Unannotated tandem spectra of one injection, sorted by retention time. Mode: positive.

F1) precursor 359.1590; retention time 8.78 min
strong (>30%): 145.0639 149.0712 158.0980 184.1200 186.1270 187.1101 195.1152 207.1843 303.1588 322.1950
medium (5-30%): 97.0633 171.1057 184.1479 197.1203 199.1455 201.1260 207.2017 211.1084 211.1486
weak (<5%): 257.1551

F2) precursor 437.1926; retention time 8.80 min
strong (>30%): 84.0834 112.9917 145.1030 174.1266 183.1198 187.0731 210.1353 214.1644 236.1206 263.0781 264.0818 273.1910 303.1223 309.1642 437.1904
medium (5-30%): 162.9461 169.0432 184.0730 198.1284 252.1851 293.1023 402.7846

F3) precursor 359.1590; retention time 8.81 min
strong (>30%): 359.1597
medium (5-30%): 89.0610 119.0845 157.1028 194.1437 209.1295 257.1146 270.1537 298.2960 309.2001 328.1520 341.2283
weak (<5%): 173.1322 174.1270 186.1303 245.1064 252.1853 259.0914 268.1655 269.1921 271.1618 297.1871

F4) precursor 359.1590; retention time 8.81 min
strong (>30%): 110.9726 140.9168 178.8729 187.0744 201.1313 203.0858 208.1181 215.0916 224.0816
medium (5-30%): 146.1163 195.1152 230.8792
weak (<5%): 213.1283

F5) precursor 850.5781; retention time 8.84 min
strong (>30%): 174.1276 347.2462 348.2516
medium (5-30%): 175.1310 349.2512 504.3430 505.3383 544.3704 659.3419 677.4519 850.5802
weak (<5%): 505.2144 672.9803 714.8491 845.4058

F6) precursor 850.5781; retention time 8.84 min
strong (>30%): 174.1279 347.2490
medium (5-30%): 175.1311 348.2530 349.2556
weak (<5%): 140.9932 544.3671

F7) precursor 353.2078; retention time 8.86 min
strong (>30%): 69.0704 78.9859 92.0565 147.1179 194.8738 233.1294 248.8459
medium (5-30%): 231.0898 339.9504

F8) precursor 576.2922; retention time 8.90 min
strong (>30%): 576.2932
medium (5-30%): 271.1153 554.0494
weak (<5%): 89.0588 103.0367 133.0842 177.1106 245.1290 253.1893 268.1292 320.1752 337.0615 459.2425 497.2943 531.1185 534.0376 559.2820 560.0439 561.3112 562.3408

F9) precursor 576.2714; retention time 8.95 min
strong (>30%): 576.2719
medium (5-30%): 71.0847 86.0972 91.9008 240.1767 297.1860 355.1417 561.3038
weak (<5%): 89.0588 133.1007 155.0139 267.1744 356.2302 373.0669 423.2269 440.8350 543.2968

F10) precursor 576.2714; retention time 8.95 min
strong (>30%): 57.0709 73.0271 73.0654 85.0514 85.0646 124.9998 158.0582 236.0575 271.1075 288.9209 462.1634 470.2610 508.2235
medium (5-30%): 93.0693 103.0364 153.0860 154.0679 265.1213 386.2736 421.2200 466.0299

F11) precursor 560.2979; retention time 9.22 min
strong (>30%): 560.2994
weak (<5%): 73.0847 101.0726 117.0886 177.1113 200.1403 221.1406 261.0969 269.2480 340.8739 347.1984 359.2654 387.2379 401.2091 408.1985 457.1967 521.1075 527.2990 543.2852

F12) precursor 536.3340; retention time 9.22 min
strong (>30%): 198.1280 450.2683 536.3356
medium (5-30%): 57.0732 71.0482 89.0591 196.1134 199.1311 212.1327 221.1388 255.1706 303.1605 358.1747 372.1664 396.2365 449.2604 480.1096 492.7253 507.2227 520.2975 522.2876 522.6938

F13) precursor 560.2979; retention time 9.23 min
strong (>30%): 67.0552 133.0869 135.1162 142.1243 147.0800 149.9131 151.9923 158.9094 180.0641 180.1152 269.1145 320.1988
medium (5-30%): 53.0386 278.9290 346.1527 384.2484 398.2624 408.2367 457.3076 505.1429 560.2978

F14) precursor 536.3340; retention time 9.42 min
strong (>30%): 90.9768 134.0954 142.9771 147.1171 184.0725 200.0706 208.9272 232.9561 240.0676 253.9404 353.1333 354.2704 365.0056 375.8066
medium (5-30%): 56.0507 196.0229 198.1265 240.1056 272.2024 372.2444 419.2295 459.2113

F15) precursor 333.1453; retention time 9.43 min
strong (>30%): 70.0648 95.0474 185.1319 214.8866 220.1435 254.1987 305.1500 315.1903 317.1805 319.1533 333.1451
medium (5-30%): 93.0679 188.1345 237.0758 241.8331 243.2112 289.1766 307.1507 319.0219
weak (<5%): 250.8772 305.7942

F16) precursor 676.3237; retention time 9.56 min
strong (>30%): 676.3247
weak (<5%): 174.1293 184.1668 207.1226 217.1881 221.1363 334.2061 446.9992 450.2284 465.2489 500.9033 503.3014 557.8077 569.3518 572.8375 573.3642 573.8361 621.8494 659.9473

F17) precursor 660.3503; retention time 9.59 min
strong (>30%): 141.0521 173.0572 271.1149
medium (5-30%): 250.1587 272.1178 642.3376 643.3400 660.3489
weak (<5%): 55.0545 124.0498 146.0698 644.3461

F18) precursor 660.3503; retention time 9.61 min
strong (>30%): 660.3521
weak (<5%): 141.0522 271.1147 273.1191 642.3475 653.7536

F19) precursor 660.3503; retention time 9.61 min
strong (>30%): 271.1144 660.3514
medium (5-30%): 272.1195 642.3365 643.3432
weak (<5%): 141.0524 173.0556 273.1195 484.2457 644.3419

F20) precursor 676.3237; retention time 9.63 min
strong (>30%): 676.3270
medium (5-30%): 144.9625 161.1165 191.0920 347.2518 367.2341 482.2663 504.3085 557.8246 566.3423 567.3242 601.2678 612.8439 631.7662 658.0114
weak (<5%): 118.1213 367.2736 506.0410 559.3233 562.3643 660.4286

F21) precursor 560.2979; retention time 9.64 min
strong (>30%): 560.2985
weak (<5%): 99.0819 100.1120 134.1168 184.0726 211.1256 220.9494 288.2585 296.1827 334.2058 383.3316 424.2215 445.3253 482.0851 501.2299 524.2733 534.2927

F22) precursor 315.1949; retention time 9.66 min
strong (>30%): 187.1117 188.1136 227.1405 315.1938
medium (5-30%): 90.9776 102.0904 119.0851 129.0688 145.1013 147.0781 155.9832 157.0638 181.1546 208.1259 210.1348 215.1457 219.1705 241.1919 246.1284 275.1613 295.0955 299.2001

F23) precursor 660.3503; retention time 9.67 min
strong (>30%): 141.0522 173.0570 271.1149
medium (5-30%): 107.0467 124.0492 250.1586 251.1641 272.1183 405.1900 642.3407 643.3438 660.3513
weak (<5%): 59.0483 174.0625 241.1056 382.1753

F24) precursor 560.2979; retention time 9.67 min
strong (>30%): 560.2992
medium (5-30%): 89.0588 113.1317 236.0085 240.1358 243.1554 371.2401 397.2407 445.2598 498.7968
weak (<5%): 101.0710 174.1259 177.1099 219.1215 226.1809 377.0000 414.9950 517.0207

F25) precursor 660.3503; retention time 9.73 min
strong (>30%): 660.3494
weak (<5%): 72.0823 177.1109 197.1307 288.2529 346.1890 371.2273 385.2119 389.8394 433.2865 459.2440 475.2779 484.2446 489.3180 534.3402 547.4662 561.3595 596.7119 637.3425 643.3353 645.3950 652.3524

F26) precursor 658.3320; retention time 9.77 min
strong (>30%): 658.3311
medium (5-30%): 253.1070 425.7398
weak (<5%): 110.0714 218.1901 271.1185 271.1472 283.1740 301.2706 323.1695 349.1826 371.2148 416.2147 439.8762 466.2309 550.6424 551.3927 578.5747 593.0073 601.6183 613.3436 641.3333

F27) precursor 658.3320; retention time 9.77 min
strong (>30%): 253.1029 658.3337
medium (5-30%): 85.1002 118.1241 121.0266 131.0704 135.0393 141.0524 227.1444 271.1134 273.1189 325.0323 368.2467 486.2486 544.3907 616.3681 642.3438
weak (<5%): 229.1602 306.2084 495.3005 560.3040 602.2670

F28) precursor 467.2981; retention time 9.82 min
strong (>30%): 89.0589 107.0509 114.0913 205.9555 225.1642 306.2206 355.1813
medium (5-30%): 177.1285 262.0920 449.3021

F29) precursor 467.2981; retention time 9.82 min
strong (>30%): 87.0438 193.1008 325.0145
medium (5-30%): 220.1093 261.1640
weak (<5%): 87.0695

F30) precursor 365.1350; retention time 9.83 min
strong (>30%): 365.1381
medium (5-30%): 70.0644 126.0530 243.0981 285.1836 307.2691 348.1632
weak (<5%): 130.0855 175.0760 178.0130 185.0404 267.8553 284.2217 323.1800

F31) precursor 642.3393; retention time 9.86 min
strong (>30%): 642.3423
weak (<5%): 118.1236 438.2642

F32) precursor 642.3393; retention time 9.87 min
strong (>30%): 642.3418
weak (<5%): 81.0307 117.0916 118.1236 231.1491 506.2653

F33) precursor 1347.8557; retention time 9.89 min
strong (>30%): 1154.8848 1230.7410 1231.7496 1347.8555
medium (5-30%): 507.1039 545.3698 546.3788 651.3427 658.4203 906.4858 907.4909 989.5912 990.6074 1019.5787 1119.6584 1137.7080 1201.8740 1232.5555 1271.7948 1329.8669 1330.8356 1331.8347

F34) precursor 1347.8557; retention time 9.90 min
strong (>30%): 564.3793 693.3857 778.4460 904.5526 906.5017 907.5015 989.5966 990.6015 1027.6218 1136.7047 1137.7189 1230.7327 1231.7389 1232.7341
medium (5-30%): 546.3685 581.3422 657.4313 779.4526 906.9567 971.0381 991.6055 1020.5816

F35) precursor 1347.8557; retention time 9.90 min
strong (>30%): 70.0640 564.3851 608.3365 609.3373 693.3906 778.4441
medium (5-30%): 249.1629 267.1658 325.1849 342.1765 343.1737 427.2244 498.3011 545.3696 679.4062 694.3800 696.4030 779.4552 810.0392 906.4985 993.6049 1347.8461

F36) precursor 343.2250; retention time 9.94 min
strong (>30%): 73.0631 77.0046 81.0703 106.0382 119.0463 145.0995 159.0798 198.1352 212.1556 217.1232 255.1786
medium (5-30%): 56.0481 77.0378 118.0747 141.0687 166.0770 174.1301 182.1027 213.1590 228.1627 245.1207 261.1629

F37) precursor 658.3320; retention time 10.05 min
strong (>30%): 658.3361
weak (<5%): 89.0620 117.0906 175.0949 179.0731 227.2022 239.1466 271.1130 335.7567 340.2009 351.1974 359.2619 397.2422 470.2249 570.2047 611.2857 630.3372 641.3252

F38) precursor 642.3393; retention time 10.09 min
strong (>30%): 311.1088 355.2238 642.3405
medium (5-30%): 57.0686 176.1310 251.1612 253.1038 255.1123 312.1129 356.2277 543.2888 560.2991 625.3351
weak (<5%): 71.0683 72.0794 155.0810 307.2003 324.2240 332.1605 357.2338 561.3006 624.3239

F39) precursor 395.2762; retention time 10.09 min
strong (>30%): 395.2757
medium (5-30%): 71.0477 119.0869 135.1151 212.1167 242.2659 255.9017 317.9338
weak (<5%): 116.1056 305.2596 310.1736 350.1939 380.2673

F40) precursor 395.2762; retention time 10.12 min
strong (>30%): 395.2768
medium (5-30%): 59.0485 117.0913 119.0840 314.1157
weak (<5%): 177.1146 279.1473 289.1762 355.1175 355.1809 356.0590 356.1608 378.2393

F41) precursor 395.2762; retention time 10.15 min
strong (>30%): 395.2746
medium (5-30%): 81.0683 134.0886 198.1029 227.1792 275.1066 335.1908 337.8643 350.7830
weak (<5%): 87.0477 194.0824 221.9583 318.1610 337.1054 378.2575

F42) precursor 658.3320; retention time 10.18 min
strong (>30%): 658.3340
medium (5-30%): 57.0679 71.0870 89.0591 117.0906 133.0856 177.1115 305.2298 361.7147
weak (<5%): 73.0654 85.1023 87.0435 131.0687 161.1169 212.1608 257.2427 271.1116 291.7296 367.2662 369.7284 408.8531 593.2352

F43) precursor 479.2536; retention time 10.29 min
strong (>30%): 479.2564
medium (5-30%): 80.9468 125.0942 174.1252 314.2734 439.8110 449.1574 463.2514
weak (<5%): 184.0767 221.9382 223.0059 303.2359 303.2546 339.2877 378.2140 427.7660 438.1187 441.8036

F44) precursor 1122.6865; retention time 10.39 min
strong (>30%): 1122.6859
medium (5-30%): 487.2231 1081.5521
weak (<5%): 637.3240 778.4403 779.4431 780.7228 844.4261 912.5511 1005.5739 1007.5693 1079.4355 1079.6665 1081.6173 1101.6406

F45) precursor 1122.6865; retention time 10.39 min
strong (>30%): 487.2320 488.3752 608.3374 693.3921 778.4416 779.4400 780.4543 889.5029 906.5083 907.4966 1122.6835
medium (5-30%): 488.2299 489.2531 546.3125 609.3402 657.3607 695.4084 749.4586 796.4743 872.4738 919.2575 1007.5808

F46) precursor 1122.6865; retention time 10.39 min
strong (>30%): 334.2103 352.2237 608.3423 609.3385 693.3901 778.4386
medium (5-30%): 58.0639 70.0655 89.0580 257.1192 272.1997 401.2559 427.2299 463.2544 481.2851 482.2890 487.2347 591.3182 610.3593 611.3331 648.2167 907.5091

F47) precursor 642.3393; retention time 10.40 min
strong (>30%): 642.3434
weak (<5%): 89.0605 253.1054 624.3289

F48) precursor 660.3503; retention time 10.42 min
strong (>30%): 271.1163 642.3417 660.3526
medium (5-30%): 71.0869 141.0535 272.1189 524.2779 643.3465
weak (<5%): 225.1120 614.3491

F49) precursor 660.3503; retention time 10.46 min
strong (>30%): 271.1148 642.3400 643.3430 660.3520
medium (5-30%): 72.0885 73.0278 87.0457 89.0598 141.0507 225.1100 272.1179 297.1964 614.3427 644.3500
weak (<5%): 57.0703 58.0648 73.0638 73.0854 99.0449 107.0476 135.0414 273.1307

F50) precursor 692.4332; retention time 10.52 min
strong (>30%): 217.1915 572.8398 573.3429
medium (5-30%): 58.0655 118.1222 212.2006 240.1956 241.1990 249.1604 334.2131 367.2355 452.2841 464.7505 514.2786 563.8353 564.3402 573.4003 573.8424 574.3417 574.4024 692.4327
weak (<5%): 564.8307

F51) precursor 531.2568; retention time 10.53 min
strong (>30%): 531.2582
medium (5-30%): 89.0591 133.0871 146.0950 177.1106 179.1094 211.1443 221.1366 400.2266 410.2386 514.9766
weak (<5%): 103.0389 136.8741 191.0886 270.2772 339.2916 341.2567 373.1981 398.8265 400.7494 473.3029 515.2692

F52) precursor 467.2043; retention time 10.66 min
strong (>30%): 62.9815
medium (5-30%): 73.0290 89.0589
weak (<5%): 218.0716

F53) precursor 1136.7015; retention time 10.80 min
strong (>30%): 1136.7057
medium (5-30%): 317.2196 591.3082 604.1795 608.3443 906.5078 1019.5790 1021.5854 1116.5409
weak (<5%): 485.1792 1020.5966 1090.8654 1090.9198

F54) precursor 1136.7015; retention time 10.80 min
strong (>30%): 590.3289 693.3961 778.4481 1136.7052
medium (5-30%): 249.1644 410.2040 470.2332 608.3382 609.3428 753.4220 762.6804 763.3197 779.4537 785.4899 786.4260 821.3812 906.5135 907.5059 937.5577 956.4893 1007.1529 1019.5970

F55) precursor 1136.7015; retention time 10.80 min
strong (>30%): 249.1587 435.2663 608.3406 693.4023 778.4465
medium (5-30%): 70.0658 214.1168 267.1670 327.2019 334.2112 394.2453 479.2278 480.1575 480.2819 496.2435 521.2675 607.3299 694.4003 753.4286 779.4357 835.3239 907.5055

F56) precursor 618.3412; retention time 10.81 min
strong (>30%): 212.1060
medium (5-30%): 213.1094 618.3423

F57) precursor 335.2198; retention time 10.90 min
strong (>30%): 335.2190
medium (5-30%): 58.0636 70.0669 151.0741 223.0947 292.1261
weak (<5%): 89.0617 90.9741 138.0518 151.0993 179.1088 203.1447 212.2053 247.8677 307.8714 309.8413 321.2102

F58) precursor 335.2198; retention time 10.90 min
strong (>30%): 58.0644 65.0359 67.0550 70.0660 79.0564 91.0546 107.0719 135.0680

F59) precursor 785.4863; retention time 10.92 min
strong (>30%): 785.4899
medium (5-30%): 118.1222 257.1453 324.1658 325.1642 326.1541 342.1720 359.2614 409.2120 427.2289 538.2599 539.2620 555.2863 651.3409 662.3600 665.3765 668.3705 710.4344 718.9158 719.4183 729.8513 768.4777

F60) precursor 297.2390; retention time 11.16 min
strong (>30%): 67.0545 109.1023 196.1258 208.8448 211.1452 230.2504 249.2188 253.1953 258.1833 269.1524 281.0473 297.2429
medium (5-30%): 197.1052 202.1220 229.1867 230.1366
weak (<5%): 211.1975 251.0157

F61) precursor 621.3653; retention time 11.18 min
strong (>30%): 198.1275 621.3650
medium (5-30%): 145.1016 199.1312 604.3594 606.3416 607.3438
weak (<5%): 468.2896 566.3201

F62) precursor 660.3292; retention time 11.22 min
strong (>30%): 660.3314
medium (5-30%): 551.8287
weak (<5%): 72.0889 85.1027 89.0602 105.0710 133.0857 164.1693 231.2048 238.1798 287.0882 307.1901 371.1941 543.8141 544.8310 562.0356 580.2224 592.3656 616.0708 643.3151 644.9676 655.4118

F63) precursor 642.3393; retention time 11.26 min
strong (>30%): 271.1136
medium (5-30%): 58.0644 60.0453 83.0091 83.0597 107.0485 120.0796 135.0403 171.1094 243.0371 253.1049 301.0969 308.1253 322.1298 335.2322 342.1465 490.2278 535.0385

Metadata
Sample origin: Tolypocladium inflatum
MS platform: 6545 Q-TOF LC/MS
Preparation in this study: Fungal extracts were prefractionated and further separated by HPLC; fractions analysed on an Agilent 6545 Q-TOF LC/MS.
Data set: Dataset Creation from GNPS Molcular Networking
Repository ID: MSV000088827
